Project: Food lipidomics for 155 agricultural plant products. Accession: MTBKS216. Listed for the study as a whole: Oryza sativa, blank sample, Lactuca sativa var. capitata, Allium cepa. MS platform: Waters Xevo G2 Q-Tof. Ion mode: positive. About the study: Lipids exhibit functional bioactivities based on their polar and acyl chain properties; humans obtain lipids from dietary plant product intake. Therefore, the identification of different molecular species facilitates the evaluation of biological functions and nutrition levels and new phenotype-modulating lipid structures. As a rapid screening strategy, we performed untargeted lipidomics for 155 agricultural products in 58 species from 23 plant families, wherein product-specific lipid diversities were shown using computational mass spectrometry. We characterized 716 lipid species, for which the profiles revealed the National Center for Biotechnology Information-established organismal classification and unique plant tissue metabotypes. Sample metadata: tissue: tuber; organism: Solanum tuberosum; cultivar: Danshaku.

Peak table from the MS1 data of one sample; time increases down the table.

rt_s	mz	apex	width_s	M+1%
682	170.158	2.2e2	3	-
683	130.121	3.8e2	2	-
683	167.038	2.9e2	2	-
683	690.517	2.8e2	2	-
683	183.145	2.5e2	3	-
683	139.127	2.2e2	2	-
683	129.101	3.8e2	8	-
683	114.092	2.8e2	6	-
683	156.140	2.2e2	5	-
683	155.118	5.2e2	1	-
684	207.159	2.6e2	2	-
684	157.139	3.6e2	1	-
684	279.098	2.4e2	3	-
684	111.094	2.3e2	2	-
685	125.109	3.4e2	9	-
685	219.177	2.2e2	2	-
685	155.121	3.0e2	2	-
685	301.216	6.4e2	5	-
685	199.169	3.2e2	2	-
685	251.191	2.2e2	5	-
686	129.105	2.8e2	3	-
686	171.153	6.6e2	2	-
686	251.129	3.6e2	2	-
686	450.351	4.7e2	2	-
686	142.122	4.7e2	2	-
686	427.379	4.5e2	1	-
686	167.031	3.4e2	4	-
687	149.022	6.0e2	4	-
687	428.382	4.4e2	1	-
687	171.105	3.9e2	2	-
687	158.154	2.5e2	4	-
688	170.155	4.0e2	3	-
688	231.161	3.2e2	3	-
688	139.114	2.4e2	2	-
688	338.339	2.7e2	6	-
689	167.038	3.5e2	2	-
689	207.157	3.1e2	5	-
689	392.291	4.9e2	5	-
689	392.282	3.9e2	2	-
689	125.111	3.3e2	2	-
689	114.094	2.7e2	2	-
689	128.108	4.6e2	6	-
689	171.149	3.7e2	2	-
689	413.262	2.2e2	3	-
690	183.146	4.8e2	3	-
690	190.958	8.2e2	4	-
690	129.103	4.5e2	4	-
690	137.107	3.5e2	4	-
690	279.162	3.2e2	2	-
691	155.116	4.2e2	4	-
691	265.139	4.1e2	2	-
692	151.115	2.5e2	3	-
692	251.131	2.3e2	4	-
692	170.132	6.4e2	2	-
692	191.072	2.9e2	3	-
692	158.153	2.5e2	2	-
692	167.031	4.2e2	3	-
692	371.314	2.5e2	3	-
693	195.123	2.5e2	2	-
693	129.096	2.7e2	1	-
693	279.152	4.7e2	1	-
693	114.088	7.3e2	1	-
693	170.123	7.1e2	2	-
693	142.121	5.3e2	3	-
694	313.276	2.2e2	3	-
694	128.108	5.6e2	4	-
694	392.281	3.5e2	3	-
694	155.120	2.9e2	2	-
694	163.129	2.9e2	1	-
694	338.345	2.7e2	2	-
694	111.090	3.3e2	2	-
695	137.107	4.0e2	1	-
695	219.177	3.4e2	2	-
695	209.080	3.2e2	1	-
695	183.149	3.9e2	3	-
695	420.323	3.3e2	2	-
695	279.161	3.0e2	2	-
695	158.152	4.5e2	2	-
695	167.032	4.3e2	1	-
696	190.959	6.6e2	5	-
696	149.020	7.1e2	1	-
696	428.379	3.3e2	2	-
697	155.115	3.6e2	5	-
697	279.094	4.5e2	2	-
697	125.108	3.2e2	2	-
697	171.149	5.7e2	7	-
697	279.156	5.0e2	4	-
697	199.166	2.9e2	3	-
698	183.150	4.2e2	2	-
698	427.375	3.8e2	3	-
699	167.036	3.8e2	3	-
699	137.109	3.7e2	1	-
699	852.798	2.6e2	1	-
699	153.134	2.3e2	3	-
699	758.579	2.3e2	2	-
699	251.131	2.2e2	4	-
699	392.287	4.1e2	3	-
699	114.093	2.4e2	3	-
699	167.032	3.9e2	2	-
699	301.212	3.5e2	2	-
700	209.081	2.3e2	2	-
700	199.170	3.5e2	6	-
700	183.145	8.0e2	2	-
700	338.338	3.4e2	3	-
700	171.146	3.0e2	4	-
701	450.346	3.9e2	2	-
701	151.123	6.1e2	10	-
701	251.188	4.4e2	2	-
702	125.107	5.5e2	1	-
702	371.320	4.0e2	2	-
702	427.368	2.7e2	2	-
702	147.934	5.9e2	3	-
703	151.117	3.5e2	3	-
703	219.171	4.8e2	4	-
704	142.125	4.6e2	2	-
704	167.035	4.3e2	4	-
704	111.093	2.5e2	2	-
704	188.954	6.0e2	2	-
704	695.460	2.2e2	1	-
704	392.293	5.8e2	2	-
704	419.315	5.6e2	2	-
704	198.161	3.5e2	1	-
704	156.139	2.7e2	2	-
704	129.099	2.3e2	2	-
705	149.021	6.9e2	2	-
705	139.122	5.1e2	3	-
705	191.064	3.2e2	3	-
706	279.162	3.7e2	4	-
706	301.213	5.7e2	3	-
706	137.106	2.3e2	6	-
706	114.092	2.8e2	4	-
706	128.111	4.0e2	3	-
707	183.150	4.6e2	2	-
707	519.287	2.8e2	3	-
707	155.119	2.8e2	3	-
707	338.343	2.9e2	4	-
707	149.023	6.0e2	7	-
707	427.382	4.2e2	3	-
707	125.108	3.3e2	4	-
707	714.522	2.8e2	3	-
708	219.173	2.7e2	4	-
708	171.134	2.6e2	2	-
708	838.788	2.3e2	1	-
708	153.136	5.0e2	2	-
708	209.079	2.3e2	2	-
709	241.204	2.9e2	2	-
709	714.495	2.6e2	3	-
709	427.355	2.3e2	2	-
709	301.221	4.4e2	2	-
709	156.139	2.9e2	2	-
710	338.339	2.2e2	3	-
710	151.124	4.0e2	1	-
710	111.093	4.0e2	3	-
710	142.122	3.9e2	2	-
710	139.124	3.7e2	8	-
710	128.107	5.5e2	2	-
710	392.281	5.0e2	1	-
710	149.020	4.9e2	3	-
711	183.150	5.2e2	8	-
711	199.167	3.2e2	2	-
711	125.107	4.7e2	2	-
711	190.960	7.3e2	1	-
711	450.365	2.3e2	4	-
712	167.030	5.2e2	2	-
712	188.962	5.3e2	1	-
712	157.131	3.9e2	2	-
712	237.178	3.5e2	3	-
712	519.297	3.2e2	2	-
712	217.109	2.2e2	4	-
712	301.214	6.5e2	3	-
712	129.101	6.1e2	2	-
712	713.473	4.7e2	2	-
712	137.106	4.2e2	1	-
712	171.152	3.8e2	2	-
712	170.141	3.6e2	2	-
712	151.123	5.8e2	3	-
712	158.152	3.9e2	5	-
712	714.504	3.2e2	2	-
712	338.347	2.7e2	3	-
712	114.090	2.2e2	3	-
713	207.160	3.4e2	3	-
713	279.152	2.5e2	4	-
714	279.170	3.1e2	1	-
714	125.110	2.6e2	2	-
714	206.151	2.4e2	3	-
714	111.092	4.5e2	1	-
714	156.135	3.3e2	3	-
715	338.337	3.3e2	5	-
715	279.160	3.0e2	3	-
715	171.141	3.4e2	4	-
715	129.104	4.8e2	2	-
716	129.102	4.2e2	2	-
716	427.378	4.7e2	6	-
717	315.248	3.1e2	2	-
717	149.023	7.2e2	5	-
717	190.957	6.7e2	4	-
717	690.494	2.7e2	3	-
717	151.125	4.1e2	5	-
717	392.275	3.7e2	2	-
717	301.218	3.5e2	2	-
717	207.159	2.5e2	4	-
717	165.142	2.2e2	2	-
717	392.294	3.8e2	2	-
718	129.111	2.4e2	2	-
718	428.385	2.5e2	3	-
719	371.315	2.4e2	2	-
719	128.105	4.0e2	4	-
720	142.122	5.0e2	4	-
720	301.211	4.0e2	2	-
720	129.104	2.4e2	4	-
720	392.288	4.4e2	3	-
720	450.359	4.0e2	3	-
720	125.110	3.5e2	1	-
720	198.159	2.4e2	2	-
721	279.154	2.2e2	3	-
721	450.345	2.9e2	3	-
721	251.181	2.5e2	2	-
721	142.126	3.6e2	1	-
721	199.154	3.2e2	1	-
721	170.121	3.1e2	3	-
722	427.380	4.8e2	3	-
722	158.151	3.3e2	2	-
722	301.210	2.6e2	2	-
722	413.253	2.2e2	2	-
722	125.107	3.5e2	2	-
722	171.148	5.9e2	3	-
722	151.123	5.7e2	8	-
722	128.099	3.6e2	2	-
722	137.106	2.9e2	2	-
722	173.079	2.6e2	2	-
722	142.119	2.5e2	2	-
723	301.224	4.5e2	2	-
723	241.197	2.2e2	3	-
723	167.036	5.5e2	2	-
723	111.091	2.3e2	2	-
723	139.123	4.1e2	6	-
723	392.290	3.8e2	3	-
724	427.377	4.6e2	3	-
724	151.118	2.4e2	6	-
724	143.111	4.0e2	2	-
724	156.138	2.9e2	4	-
725	279.160	4.1e2	3	-
725	155.108	2.4e2	1	-
725	128.107	5.9e2	2	-
725	155.117	2.6e2	4	-
725	183.147	7.0e2	3	-
725	167.033	4.7e2	2	-
725	219.175	3.3e2	2	-
725	151.128	2.8e2	2	-
725	419.302	3.3e2	2	-
726	129.101	4.0e2	4	-
726	141.090	2.6e2	1	-
726	251.179	2.9e2	1	-
726	114.090	2.6e2	4	-
726	199.175	2.3e2	2	-
726	158.156	2.6e2	3	-
727	125.105	4.8e2	1	-
727	279.156	3.9e2	5	-
727	450.356	3.4e2	5	-
727	280.157	2.7e2	2	-
727	137.108	2.5e2	9	-
728	225.147	2.4e2	1	-
728	142.123	4.2e2	3	-
729	301.213	4.6e2	2	-
729	392.289	5.5e2	2	-
729	139.120	3.0e2	1	-
730	171.150	7.4e2	1	-
730	183.137	4.5e2	2	-
730	191.069	2.2e2	1	-
730	158.155	4.9e2	1	-
730	209.081	5.6e2	1	-
730	167.034	3.2e2	3	-
731	111.091	5.4e2	1	-
731	427.371	2.9e2	3	-
731	392.285	4.0e2	2	-
731	190.956	6.0e2	2	-
731	139.126	5.2e2	3	-
731	217.105	2.4e2	2	-
732	183.156	2.2e2	3	-
732	155.114	3.9e2	2	-
732	125.104	2.9e2	6	-
732	251.127	3.0e2	2	-
732	690.497	4.7e2	1	-
732	419.315	4.2e2	1	-
733	151.125	5.1e2	8	-
733	171.153	4.3e2	4	-
733	338.340	3.4e2	5	-
733	241.207	2.4e2	1	-
733	450.361	3.1e2	2	-
733	199.172	2.7e2	2	-
733	128.110	4.4e2	4	-
733	450.352	3.2e2	5	-
733	142.122	2.4e2	4	-
733	114.093	2.6e2	3	-
734	155.118	5.1e2	2	-
734	170.155	2.3e2	4	-
734	167.039	5.2e2	4	-
735	167.033	5.1e2	2	-
735	338.334	3.5e2	4	-
735	810.757	3.1e2	2	-
736	125.108	3.5e2	3	-
736	209.083	2.8e2	1	-
736	188.961	7.3e2	3	-
736	143.122	2.6e2	3	-
736	139.124	4.5e2	4	-
736	279.159	3.5e2	5	-
737	151.122	4.7e2	2	-
737	301.216	5.4e2	7	-
737	237.114	2.9e2	3	-
738	207.157	2.4e2	2	-
738	265.140	2.8e2	2	-
738	450.353	2.4e2	3	-
739	155.120	3.2e2	2	-
740	171.148	5.0e2	5	-
740	142.127	3.2e2	2	-
740	338.335	2.2e2	4	-
740	714.496	3.8e2	3	-
740	419.322	3.6e2	4	-
740	151.121	5.9e2	1	-
740	156.139	3.5e2	2	-
740	129.099	3.4e2	2	-
740	199.169	4.6e2	3	-
741	149.024	6.8e2	3	-
741	167.039	2.6e2	2	-
741	206.150	3.5e2	2	-
741	427.377	6.1e2	3	-
741	207.161	3.5e2	2	-
741	142.122	2.8e2	2	-
742	251.186	3.2e2	2	-
742	170.153	2.4e2	3	-
742	419.310	3.1e2	2	-
742	129.104	2.9e2	4	-
742	419.318	2.3e2	3	-
742	260.198	2.2e2	4	-
743	156.132	3.9e2	1	-
743	139.119	6.2e2	2	-
743	371.319	2.4e2	2	-
743	436.344	2.3e2	2	-
743	251.126	3.3e2	3	-
743	427.372	3.6e2	3	-
743	450.361	3.5e2	2	-
744	114.093	3.8e2	2	-
744	139.047	2.4e2	2	-
745	156.137	4.5e2	2	-
745	251.186	2.2e2	3	-
745	428.384	4.1e2	1	-
745	149.025	6.5e2	3	-
745	139.122	5.9e2	4	-
745	450.351	3.7e2	2	-
746	171.143	3.6e2	2	-
746	810.747	3.0e2	1	-
746	301.218	4.5e2	5	-
746	129.101	4.1e2	3	-
746	142.123	3.3e2	4	-
746	167.033	5.7e2	2	-
746	183.146	3.9e2	3	-
746	279.161	3.9e2	2	-
747	199.173	4.7e2	2	-
747	338.334	3.1e2	2	-
747	188.956	7.6e2	5	-
747	207.160	2.8e2	2	-
747	301.222	4.6e2	2	-
748	155.116	3.1e2	5	-
748	114.091	3.1e2	5	-
748	170.132	7.2e2	3	-
748	172.168	3.2e2	2	-
749	149.023	7.4e2	5	-
749	427.380	3.7e2	6	-
750	392.283	4.8e2	3	-
750	142.120	3.8e2	3	-
750	125.109	3.4e2	5	-
750	114.096	2.5e2	2	-
751	128.106	8.2e2	2	-
751	129.105	6.0e2	2	-
751	155.120	3.1e2	2	-
751	156.117	2.3e2	2	-
751	251.166	2.5e2	3	-
752	149.934	5.4e2	2	-
752	209.086	3.8e2	2	-
752	125.106	3.1e2	3	-
752	188.959	8.2e2	6	-
752	436.340	2.3e2	3	-
752	211.135	2.4e2	1	-
752	142.120	2.2e2	2	-
752	157.133	2.2e2	2	-
753	427.372	5.4e2	4	-
753	137.108	3.7e2	6	-
753	155.117	2.9e2	2	-
753	129.104	4.2e2	3	-
754	199.175	2.7e2	2	-
754	156.135	2.4e2	2	-
754	209.077	2.2e2	2	-
754	167.034	5.1e2	2	-
754	183.145	3.2e2	5	-
754	251.184	2.3e2	3	-
755	279.162	3.2e2	4	-
755	170.132	8.1e2	3	-
755	156.138	2.3e2	7	-
756	413.270	2.4e2	5	-
756	111.091	5.0e2	5	-
